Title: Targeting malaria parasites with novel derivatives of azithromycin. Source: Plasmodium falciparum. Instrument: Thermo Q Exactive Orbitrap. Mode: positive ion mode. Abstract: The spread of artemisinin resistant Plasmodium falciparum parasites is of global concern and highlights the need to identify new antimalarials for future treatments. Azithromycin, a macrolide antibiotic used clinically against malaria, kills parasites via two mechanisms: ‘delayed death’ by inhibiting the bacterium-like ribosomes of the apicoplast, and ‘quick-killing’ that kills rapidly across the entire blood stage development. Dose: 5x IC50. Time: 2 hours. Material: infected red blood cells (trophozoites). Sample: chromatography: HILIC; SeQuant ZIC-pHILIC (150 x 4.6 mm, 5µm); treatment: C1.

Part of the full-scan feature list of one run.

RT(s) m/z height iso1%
864 206.055 4.9e5 -
865 128.953 3.0e5 -
867 90.055 2.3e5 -
869 156.077 2.1e6 -
874 249.108 8.4e5 10
875 234.077 6.2e5 -
877 215.618 1.2e6 24
877 430.229 5.1e5 19
877 271.090 1.8e5 -
878 148.060 1.7e7 6
878 170.042 1.8e6 7
878 102.055 2.8e5 -
878 361.059 2.7e5 9
878 339.078 2.5e5 12
878 317.095 1.9e5 10
879 192.024 5.1e5 5
879 214.006 2.4e5 -
879 383.042 2.2e5 -
881 186.016 2.8e5 -
884 331.254 2.5e5 17
885 383.115 1.7e5 -
887 203.053 9.2e5 8
887 198.097 5.0e5 -
887 219.027 3.5e5 5
888 147.067 1.9e5 -
889 148.073 2.4e5 -
889 147.089 2.3e5 -
890 130.050 8.8e6 6
891 147.076 3.1e7 5
891 169.058 7.4e5 7
894 185.032 4.1e5 4
894 147.055 2.5e5 -
896 302.135 2.5e5 18
897 178.009 4.0e5 -
898 333.028 1.8e5 -
900 156.027 9.4e5 5
900 245.061 2.7e5 19
900 172.001 2.0e5 -
901 134.045 2.0e6 4
902 489.115 2.8e5 20
